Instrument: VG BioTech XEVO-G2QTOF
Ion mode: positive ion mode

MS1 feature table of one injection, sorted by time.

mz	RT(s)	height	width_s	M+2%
103.957	768	3.5e2	1	-
295.881	768	3.2e2	0	-
256.917	768	2.8e2	1	-
101.965	768	2.7e2	1	-
109.522	768	6.4e2	2	-
125.988	768	5.3e2	1	-
148.061	768	3.0e2	2	-
278.902	768	2.9e2	1	-
167.012	768	2.8e2	1	-
271.893	768	5.2e2	1	-
275.893	768	4.1e2	1	-
200.997	768	3.9e2	1	-
285.893	768	3.1e2	1	-
117.960	768	3.0e2	1	-
108.962	768	3.8e2	1	-
171.992	768	3.0e2	0	-
166.989	768	2.9e2	1	-
180.968	768	2.6e2	2	-
158.005	768	6.0e2	1	-
125.963	768	4.1e2	0	-
313.906	768	4.1e2	1	-
172.981	768	4.1e2	0	-
271.903	768	3.3e2	1	-
102.032	768	3.3e2	1	-
153.994	768	4.3e2	1	-
138.982	768	2.7e2	1	-
156.994	768	5.1e2	1	-
275.888	768	4.9e2	1	-
138.970	768	4.1e2	1	-
227.983	768	4.1e2	2	-
241.887	768	3.9e2	1	-
165.982	768	3.5e2	1	-
299.920	768	3.0e2	2	-
139.963	768	6.4e2	1	-
167.998	768	3.7e2	2	-
172.976	768	3.0e2	1	-
408.792	768	2.7e2	1	-
184.961	769	4.8e2	1	-
125.966	769	3.5e2	2	-
258.863	769	3.1e2	1	-
168.483	769	2.9e2	1	-
199.972	769	2.8e2	1	-
328.892	769	2.8e2	1	-
301.891	769	4.4e2	1	-
158.001	769	3.9e2	3	-
153.983	769	6.1e2	4	-
100.511	769	4.1e2	1	-
148.474	769	3.5e2	1	-
112.955	769	3.2e2	1	-
146.973	769	6.1e2	2	-
156.973	769	5.5e2	1	-
196.996	769	3.0e2	1	-
165.984	769	2.7e2	2	-
139.967	769	4.4e2	1	-
201.008	769	2.6e2	2	-
301.910	769	2.7e2	1	-
270.885	770	5.8e2	1	-
170.469	770	5.1e2	2	-
200.974	770	3.7e2	3	-
127.458	770	3.3e2	2	-
127.971	770	2.7e2	1	-
200.998	770	5.8e2	2	-
168.483	770	3.1e2	3	-
149.988	770	6.4e2	4	-
145.985	770	4.5e2	1	-
184.959	770	3.1e2	1	-
276.897	770	3.0e2	1	-
241.886	770	2.9e2	1	-
155.972	770	2.8e2	3	-
148.471	770	4.4e2	1	-
111.985	770	4.4e2	2	-
145.982	770	4.1e2	1	-
130.008	770	3.3e2	1	-
153.956	770	3.9e2	1	-
149.991	770	4.4e2	1	-
299.915	770	3.6e2	1	-
114.970	770	3.3e2	3	-
246.863	770	2.8e2	1	-
155.991	770	3.4e2	2	-
127.458	770	2.9e2	1	-
304.894	770	6.1e2	2	-
184.961	770	4.2e2	2	-
201.977	770	4.0e2	1	-
304.890	771	6.3e2	3	-
271.896	771	3.7e2	1	-
224.989	771	4.3e2	2	-
137.965	771	3.3e2	1	-
328.890	771	4.7e2	1	-
112.956	771	4.2e2	2	-
187.961	771	4.8e2	1	-
139.990	771	4.6e2	1	-
170.467	771	3.0e2	1	-
154.964	771	2.9e2	1	-
176.973	771	4.9e2	1	-
165.983	771	2.7e2	1	-
301.897	771	4.8e2	1	-
168.001	771	3.4e2	1	-
259.895	771	2.6e2	1	-
299.914	772	4.3e2	1	-
197.988	772	2.9e2	1	-
145.928	772	2.9e2	1	-
224.986	772	2.9e2	1	-
187.958	772	4.3e2	2	-
155.976	772	2.7e2	1	-
111.519	772	5.0e2	1	-
271.892	772	3.7e2	1	-
112.955	772	3.2e2	3	-
130.009	772	2.7e2	2	-
183.961	772	4.4e2	1	-
184.964	772	3.1e2	1	-
109.524	772	2.7e2	1	-
148.973	772	2.6e2	1	-
138.995	772	4.5e2	3	-
131.930	772	5.4e2	2	-
271.895	772	3.4e2	2	-
183.968	773	3.1e2	1	-
186.982	773	5.7e2	1	-
112.516	773	2.6e2	1	-
190.965	773	2.7e2	0	-
152.995	773	4.5e2	1	-
294.862	773	3.6e2	1	-
145.983	773	2.8e2	2	-
140.998	773	2.7e2	1	-
197.984	773	3.9e2	1	-
144.982	773	4.7e2	2	-
160.951	773	3.8e2	1	-
158.004	773	6.4e2	1	-
328.894	773	3.7e2	1	-
273.893	773	3.8e2	1	-
160.963	773	3.1e2	2	-
112.956	774	4.4e2	1	-
114.966	774	3.6e2	1	-
203.970	774	6.0e2	1	-
320.875	774	3.9e2	1	-
175.953	774	3.7e2	1	-
153.983	774	3.7e2	1	-
299.912	774	5.2e2	1	-
146.976	774	4.8e2	2	-
529.807	774	3.2e2	1	-
512.823	774	5.9e2	1	-
195.996	774	5.6e2	1	-
184.961	774	3.4e2	2	-
111.983	774	3.1e2	1	-
117.935	774	4.2e2	1	-
155.992	774	3.8e2	2	-
140.995	774	3.2e2	3	-
146.972	774	5.0e2	1	-
137.963	774	4.0e2	1	-
114.970	774	3.7e2	4	-
300.905	774	2.8e2	0	-
241.884	775	3.4e2	1	-
512.833	775	2.6e2	1	-
111.971	775	2.9e2	1	-
139.992	775	3.4e2	1	-
131.968	775	2.9e2	1	-
127.458	775	3.7e2	1	-
137.966	775	3.2e2	0	-
130.010	775	2.6e2	1	-
236.938	775	2.7e2	1	-
148.472	775	5.4e2	2	-
138.991	775	3.4e2	1	-
112.521	775	3.0e2	1	-
259.891	775	2.8e2	1	-
167.998	776	4.2e2	1	-
184.962	776	3.3e2	1	-
176.974	776	3.7e2	1	-
276.898	776	3.1e2	1	-
299.916	776	3.4e2	1	-
276.891	776	3.3e2	1	-
156.991	776	2.6e2	2	-
111.968	776	3.7e2	1	-
186.985	776	3.5e2	2	-
304.897	776	2.8e2	1	-
125.965	776	2.8e2	1	-
363.792	776	2.8e2	1	-
199.977	776	4.7e2	1	-
111.984	776	4.4e2	3	-
170.473	776	3.3e2	1	-
223.994	777	3.2e2	1	-
108.962	777	3.2e2	1	-
304.894	777	4.4e2	1	-
139.989	777	6.2e2	1	-
113.018	777	4.4e2	1	-
170.469	777	3.6e2	2	-
146.974	777	3.5e2	3	-
275.893	777	3.7e2	3	-
149.957	777	5.2e2	1	-
152.992	777	3.0e2	1	-
143.960	777	5.8e2	2	-
168.486	777	4.4e2	0	-
259.894	777	4.4e2	1	-
408.791	777	4.1e2	1	-
149.989	777	3.9e2	2	-
138.996	778	3.6e2	1	-
145.930	778	4.2e2	2	-
152.997	778	3.2e2	1	-
299.915	778	4.0e2	1	-
128.971	778	3.3e2	1	-
172.958	778	3.2e2	1	-
155.992	778	3.8e2	4	-
